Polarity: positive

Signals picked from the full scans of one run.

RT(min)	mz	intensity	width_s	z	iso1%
12.21	165.985	1.4e1	15	-	-
12.22	100.017	1.6e1	8	-	-
12.23	335.244	4.6e1	4	-	-
12.24	619.249	3.3e1	2	-	-
12.24	182.967	2.4e1	8	-	-
12.24	595.216	2.0e1	3	-	-
12.24	296.125	1.6e1	4	-	-
12.25	128.953	2.3e1	5	-	-
12.25	651.179	1.4e1	2	-	-
12.26	545.355	2.4e1	3	-	-
12.27	277.205	3.3e1	5	-	-
12.27	416.215	1.7e1	5	-	-
12.28	261.215	2.4e1	9	-	-
12.29	415.204	6.4e1	6	-	-
12.29	158.966	4.6e1	13	-	-
12.30	433.211	5.9e1	14	1	22
12.30	141.965	3.8e1	12	-	-
12.30	101.076	1.6e1	2	-	-
12.32	140.998	2.5e1	6	-	-
12.33	241.880	1.6e1	4	-	-
12.35	415.200	6.1e1	5	-	-
12.36	143.964	3.2e1	6	-	-
12.36	481.252	1.4e1	3	-	-
12.37	128.955	2.0e1	5	-	-
12.38	243.874	1.4e1	4	-	-
12.40	703.340	2.2e1	6	-	-
12.41	113.017	1.9e1	5	-	-
12.42	112.522	2.3e1	3	-	-
12.42	145.958	1.8e1	4	-	-
12.42	223.984	1.4e1	5	-	-
12.43	158.003	2.1e1	6	-	-
12.43	142.998	1.4e1	4	-	-
12.47	112.520	2.2e1	10	-	-
12.47	141.002	2.2e1	6	-	-
12.47	289.628	1.5e1	8	-	-
12.49	840.426	1.5e1	3	-	-
12.50	112.523	2.2e1	5	-	-
12.51	113.971	3.3e1	15	-	-
12.51	539.284	3.3e1	7	-	-
12.51	241.881	1.8e1	8	-	-
12.52	481.281	3.3e1	11	-	-
12.52	143.965	3.0e1	5	-	-
12.53	130.970	1.7e1	6	-	-
12.54	355.264	2.7e1	4	-	-
12.54	141.988	1.9e1	4	-	-
12.54	279.154	1.4e1	2	-	-
12.56	263.229	2.8e1	4	-	-
12.59	839.432	2.1e1	4	-	-
12.60	243.884	1.5e1	6	-	-
12.61	141.963	3.6e1	8	-	-
12.61	138.989	1.4e1	2	-	-
12.62	158.962	3.1e1	5	-	-
12.62	112.524	2.5e1	3	-	-
12.62	140.996	2.4e1	14	-	-
12.63	111.524	4.3e1	52	-	-
12.63	100.016	1.4e1	10	-	-
12.64	149.027	3.6e1	11	-	-
12.64	145.957	2.2e1	5	-	-
12.64	301.126	1.9e1	4	-	-
12.64	128.954	1.5e1	4	-	-
12.65	223.986	2.0e1	6	-	-
12.67	112.520	2.7e1	4	-	-
12.68	141.985	3.4e1	7	-	-
12.68	545.347	1.6e1	5	-	-
12.69	115.968	2.7e1	26	-	-
12.70	113.972	3.1e1	12	-	-
12.74	158.964	3.6e1	10	-	-
12.76	471.217	3.2e1	3	-	-
12.77	139.992	5.5e1	8	-	-
12.77	489.239	3.2e1	3	-	-
12.78	545.355	2.3e1	4	-	-
12.79	839.429	2.5e1	4	-	-
12.81	128.955	1.7e1	7	-	-
12.82	509.253	3.8e1	5	-	-
12.82	186.957	1.8e1	4	-	-
12.83	184.984	4.6e1	44	-	-
12.83	531.233	2.9e1	3	-	-
12.84	471.224	3.8e1	4	-	-
12.85	142.995	2.0e1	5	-	-
12.85	489.241	4.7e1	3	-	-
12.85	141.988	2.8e1	5	-	-
12.86	509.262	4.8e1	3	1	34
12.86	529.213	1.7e1	5	-	-
12.87	186.980	2.8e1	8	-	-
12.87	241.883	1.6e1	5	-	-
12.90	471.231	3.8e1	5	-	-
12.90	113.969	2.4e1	8	-	-
12.90	839.432	1.8e1	4	-	-
12.90	158.007	1.8e1	3	-	-
12.91	115.970	2.7e1	12	-	-
12.92	110.022	2.8e1	27	-	-
12.93	749.382	1.5e1	6	-	-
12.94	182.967	2.8e1	6	-	-
12.95	813.407	1.4e1	6	-	-
12.95	338.261	4.2e1	15	-	-
12.95	892.493	1.9e1	3	-	-
12.95	511.308	1.7e1	5	-	-
12.96	546.300	5.0e1	5	-	-
12.96	545.345	3.9e1	6	-	-
12.96	464.189	2.9e1	3	-	-
12.96	112.523	2.4e1	25	-	-
12.96	101.075	2.0e1	10	-	-
12.97	509.259	6.0e1	10	-	-
12.98	659.322	7.3e1	4	-	-
12.98	334.293	1.6e1	5	-	-
12.98	551.379	1.4e1	4	-	-
12.99	722.450	1.8e1	2	-	-
12.99	634.390	1.5e1	4	-	-
13.01	975.357	2.2e1	5	-	-
13.01	110.026	1.7e1	3	-	-
13.01	241.881	1.7e1	5	-	-
13.02	660.327	4.4e1	4	-	-
13.02	926.369	3.3e1	6	-	-
13.03	271.079	3.7e1	7	-	-
13.03	589.321	1.4e1	7	-	-
13.04	335.243	6.7e1	9	-	-
13.04	829.381	3.1e1	7	-	-
13.04	812.406	2.5e1	5	-	-
13.04	930.372	1.6e1	3	-	-
13.05	545.353	6.4e1	14	-	-
13.05	747.376	5.6e1	10	1	33
13.05	464.190	4.2e1	6	-	-
13.05	748.390	2.3e1	6	-	-
13.05	113.022	2.1e1	15	-	-
13.05	900.399	2.0e1	6	-	-
13.06	901.399	5.0e1	6	2	104
13.06	926.344	4.3e1	4	-	-
13.06	742.424	2.5e1	5	-	-
13.06	693.410	7.3e1	13	1	43
13.06	271.179	3.8e1	4	-	-
13.06	112.520	3.0e1	7	-	-
13.06	113.966	2.7e1	3	-	-
13.07	143.964	4.6e1	45	-	-
13.07	158.965	3.4e1	9	-	-
13.07	829.397	2.6e1	3	-	-
13.07	749.361	2.5e1	3	-	-
13.07	338.270	2.5e1	4	-	-
13.09	464.688	2.4e1	7	-	-
13.09	335.136	2.3e1	9	-	-
13.10	145.957	1.7e1	6	-	-
13.11	713.410	2.5e1	5	-	-
13.11	261.213	1.4e1	3	-	-
13.12	115.969	2.8e1	3	-	-
13.12	110.022	2.4e1	19	-	-
13.12	337.135	1.7e1	5	-	-
13.12	749.352	1.4e1	7	-	-
13.12	335.142	2.9e1	4	-	-
13.12	223.988	2.2e1	6	-	-
13.12	113.970	2.0e1	4	-	-
13.13	491.143	2.5e1	6	-	-
13.14	595.266	5.2e1	4	-	-
13.14	140.960	1.5e1	5	-	-
13.15	261.209	1.5e1	7	-	-
13.15	415.203	1.5e1	8	-	-
13.15	464.698	1.4e1	4	-	-
13.16	927.367	2.1e1	4	-	-
13.16	100.015	1.7e1	12	-	-
13.16	649.357	1.6e1	5	-	-
13.17	141.989	2.8e1	5	-	-
13.17	353.254	4.8e1	6	1	21
13.17	186.979	3.3e1	6	-	-
13.18	457.207	4.3e1	6	-	-
13.18	435.223	3.8e1	4	-	-
13.19	184.987	3.8e1	4	-	-
13.19	491.135	3.0e1	4	1	36
13.20	182.968	3.7e1	5	-	-
13.20	140.998	3.1e1	24	-	-
13.22	142.994	1.7e1	6	-	-
13.24	418.221	2.3e1	6	-	-
13.25	435.230	5.9e1	6	-	-
13.25	491.140	4.6e1	9	-	-
13.25	137.967	1.4e1	7	-	-
13.26	100.514	6.3e1	43	-	-
13.27	263.229	3.0e1	8	-	-
13.27	101.076	1.6e1	9	-	-
13.28	186.982	2.0e1	7	-	-
13.28	154.974	1.9e1	3	-	-
13.29	165.987	1.7e1	11	-	-
13.30	749.398	1.7e1	4	-	-
13.31	113.019	2.3e1	20	-	-
13.31	709.410	1.6e1	8	-	-
13.32	545.348	5.3e1	15	-	-
13.32	263.236	2.9e1	4	-	-
13.33	463.276	1.5e1	6	-	-
13.34	774.450	2.2e1	6	-	-
13.34	691.384	1.5e1	8	-	-
13.34	137.968	1.4e1	4	-	-
13.35	145.955	2.0e1	3	-	-
13.35	140.964	1.4e1	6	-	-
13.36	261.214	3.4e1	5	-	-
13.37	774.442	2.1e1	7	-	-
13.37	705.399	1.6e1	4	-	-
13.38	139.991	6.7e1	85	-	-
13.38	541.161	2.0e1	5	-	-
13.38	223.989	1.9e1	8	-	-
13.38	144.992	1.4e1	6	-	-
13.39	165.986	1.7e1	4	-	-
13.39	302.966	3.2e1	3	-	-
13.39	186.971	2.3e1	4	-	-
13.39	435.227	2.3e1	4	-	-
13.39	100.017	1.9e1	16	-	-
13.41	338.267	3.7e1	6	-	-
13.41	243.885	1.7e1	5	-	-
13.41	480.211	1.4e1	4	-	-
13.43	290.602	2.1e1	6	-	-
13.44	113.021	2.4e1	7	-	-
13.45	510.263	2.1e1	4	-	-
13.45	184.985	5.7e1	28	-	-
13.45	531.239	4.3e1	3	-	-
13.47	483.243	5.7e1	6	-	-
13.47	541.149	2.8e1	8	-	-
13.47	145.957	2.1e1	4	-	-
13.48	182.960	2.9e1	5	-	-
13.48	263.231	2.0e1	5	-	-
13.49	540.160	2.2e1	5	-	-
13.49	547.356	1.4e1	5	-	-
13.50	142.996	1.7e1	6	-	-
13.50	182.967	2.9e1	6	-	-
13.50	524.337	2.5e1	5	-	-
13.50	894.418	2.0e1	4	-	-
13.51	509.252	7.3e1	5	-	-
13.51	466.241	4.6e1	7	-	-
13.51	639.089	1.7e1	6	-	-
13.51	966.468	1.6e1	5	-	-
13.52	492.243	2.7e1	10	-	-
13.53	141.000	3.4e1	6	-	-
13.53	435.237	2.0e1	7	-	-
13.53	111.124	1.4e1	3	-	-
13.54	888.456	2.9e1	9	-	-
13.54	113.971	1.9e1	6	-	-
13.55	270.087	5.1e1	13	-	-
13.55	893.415	4.4e1	10	-	-
13.55	464.184	2.4e1	4	-	-
13.55	154.975	1.4e1	6	-	-
13.56	599.373	2.9e1	11	-	-
13.56	537.155	2.5e1	7	-	-
13.56	110.023	1.8e1	4	-	-
13.56	290.601	3.3e1	3	-	-
13.56	918.458	1.4e1	3	-	-
13.57	509.252	7.6e1	5	1	27
13.57	338.262	3.8e1	9	-	-
13.57	186.980	2.9e1	6	-	-
13.57	530.359	2.2e1	7	-	-
13.57	223.984	1.7e1	5	-	-
13.57	464.681	1.5e1	3	-	-
13.58	509.259	7.7e1	6	1	26
13.58	483.244	7.3e1	11	-	-
13.59	633.367	2.9e1	4	-	-
13.59	435.232	2.8e1	8	-	-
13.59	300.963	1.6e1	10	-	-
13.60	965.457	4.1e1	11	-	-
13.60	338.266	3.1e1	7	-	-
13.61	143.965	5.2e1	16	-	-
13.61	145.961	2.1e1	4	-	-
13.61	302.968	5.7e1	13	-	-
13.61	263.230	4.2e1	6	-	-
13.61	537.164	2.8e1	8	-	-
13.61	271.084	2.5e1	6	-	-
13.61	304.958	2.4e1	7	-	-
13.61	291.602	1.7e1	5	-	-
13.62	541.155	4.1e1	11	-	-
13.62	270.593	1.4e1	4	-	-
13.62	113.967	1.4e1	6	-	-
13.63	534.245	2.1e1	5	-	-
13.64	673.384	1.8e1	5	-	-
13.65	290.597	2.9e1	8	-	-
13.65	245.880	1.4e1	6	-	-
13.67	182.964	3.6e1	6	-	-
13.67	917.446	2.6e1	9	-	-
13.67	302.970	2.6e1	4	-	-
13.68	617.370	1.7e1	5	-	-
13.69	101.077	2.0e1	20	-	-
13.70	184.986	6.7e1	10	-	-
13.70	263.232	5.2e1	3	-	-
13.71	110.021	2.0e1	7	-	-
13.71	917.422	1.6e1	3	-	-
13.72	491.139	4.9e1	6	-	-
13.72	376.302	1.9e1	10	-	-
13.72	113.970	1.8e1	6	-	-
13.72	117.962	1.7e1	5	-	-
13.72	100.020	1.6e1	5	-	-
13.73	336.313	8.2e1	9	-	-
13.73	140.998	3.7e1	9	-	-
13.73	182.959	2.8e1	7	-	-
13.73	165.986	2.3e1	7	-	-
13.73	747.389	2.1e1	4	-	-
13.73	607.222	2.1e1	5	-	-
13.75	115.968	3.1e1	32	-	-
13.75	319.287	1.7e1	6	-	-
13.77	263.230	4.6e1	13	-	-
13.78	435.230	2.4e1	5	-	-
13.79	747.372	3.9e1	7	-	-
13.79	338.269	2.4e1	5	-	-
13.79	458.221	1.5e1	4	-	-
13.80	691.361	2.5e1	8	-	-
13.81	781.316	1.8e1	7	-	-
13.83	184.985	7.0e1	16	-	-
13.83	489.337	1.9e1	3	-	-
13.83	112.522	4.5e1	33	-	-
13.83	418.217	2.5e1	3	-	-
13.83	142.993	2.1e1	18	-	-
13.83	280.257	1.6e1	6	-	-
13.84	141.981	5.8e1	6	-	-
13.84	223.985	2.1e1	7	-	-
13.84	429.291	1.8e1	5	-	-
13.84	117.966	1.5e1	8	-	-
13.84	113.964	1.4e1	5	-	-
13.85	140.995	3.8e1	7	-	-
13.86	241.880	2.3e1	4	-	-
13.87	517.352	1.9e1	5	-	-
13.89	417.216	7.9e1	3	-	-
13.89	145.958	2.6e1	12	-	-
13.89	491.155	2.5e1	4	-	-
13.89	158.965	2.0e1	6	-	-
13.89	897.440	1.5e1	6	-	-
13.90	143.964	5.3e1	16	-	-
13.90	141.959	2.3e1	3	-	-
13.90	245.876	2.0e1	5	-	-
13.93	182.967	3.6e1	7	-	-
13.93	165.989	1.6e1	8	-	-
13.94	143.961	5.2e1	7	-	-
13.94	435.236	2.2e1	5	-	-
13.94	101.074	2.0e1	15	-	-
13.94	417.222	7.8e1	11	-	-
13.95	223.980	1.9e1	5	-	-
13.97	139.990	7.6e1	22	-	-
13.97	186.979	4.0e1	9	-	-
13.97	897.404	1.5e1	5	-	-
13.98	141.963	3.4e1	4	-	-
13.98	223.985	2.5e1	5	-	-
13.98	110.023	1.9e1	27	-	-
13.98	113.969	1.9e1	15	-	-
13.98	649.364	1.8e1	4	-	-
13.98	101.080	1.7e1	8	-	-
14.00	633.371	6.3e1	4	-	-
14.00	617.373	7.0e1	7	-	-
14.01	243.879	3.9e1	13	-	-
14.01	634.366	2.3e1	7	-	-
14.01	435.231	2.1e1	5	-	-
14.02	600.370	6.5e1	7	-	-
14.02	158.960	1.7e1	4	-	-
14.02	144.988	1.4e1	11	-	-
14.03	491.146	2.0e1	5	-	-
14.03	284.904	1.7e1	6	-	-
14.04	143.966	5.6e1	9	-	-
14.04	140.999	3.5e1	10	-	-
14.04	383.245	1.5e1	6	-	-
14.04	117.963	1.4e1	5	-	-
14.05	143.962	5.1e1	11	-	-
14.07	263.231	7.2e1	7	-	-
14.07	270.086	2.2e1	3	-	-
14.07	141.957	1.9e1	5	-	-
14.08	139.992	7.9e1	6	-	-
14.09	355.269	4.6e1	7	-	-
14.11	101.073	1.8e1	15	-	-
14.11	374.285	7.2e1	6	1	28
14.11	111.524	6.1e1	70	-	-
14.13	616.375	3.2e1	4	-	-
14.13	452.359	2.6e1	5	-	-
14.13	339.132	2.5e1	5	-	-
14.14	541.164	4.4e1	4	-	-
14.14	338.144	4.0e1	4	-	-
14.14	142.990	1.9e1	3	-	-
14.14	123.120	1.7e1	4	-	-
14.15	261.214	5.6e1	7	-	-
14.15	333.133	4.7e1	7	-	-
14.15	610.328	2.8e1	3	-	-
14.15	223.985	2.5e1	4	-	-
14.15	312.240	2.4e1	4	-	-
14.15	235.159	2.3e1	4	-	-
14.15	270.592	2.2e1	6	-	-
14.15	290.601	2.1e1	10	-	-
14.15	141.960	1.5e1	4	-	-
14.16	600.374	7.3e1	5	-	-
14.16	633.363	2.5e1	3	-	-
14.17	467.243	2.6e1	5	-	-
14.18	506.232	5.0e1	9	-	-
14.19	599.367	5.9e1	7	-	-
14.20	768.327	3.8e1	3	-	-
14.20	751.384	2.3e1	4	-	-
14.20	571.195	1.6e1	6	-	-
14.20	655.246	1.4e1	4	-	-
14.21	691.363	5.5e1	7	-	-
14.21	661.294	3.4e1	3	-	-
14.21	735.868	3.4e1	4	-	-
14.21	749.371	7.6e1	5	-	-
14.21	653.254	2.5e1	5	-	-
14.21	383.675	2.3e1	4	-	-
14.21	1254.535	1.7e1	2	-	-
14.21	302.971	1.5e1	6	-	-
14.22	764.327	6.2e1	9	-	-
14.22	273.071	6.1e1	5	-	-
14.22	487.310	5.2e1	3	-	-
14.22	615.351	4.7e1	5	-	-
14.22	725.365	4.2e1	5	-	-
14.22	726.331	4.2e1	4	-	-
14.22	425.270	4.0e1	7	-	-
14.22	269.076	3.3e1	7	-	-
14.22	272.187	3.0e1	3	-	-
14.22	742.862	2.3e1	5	-	-
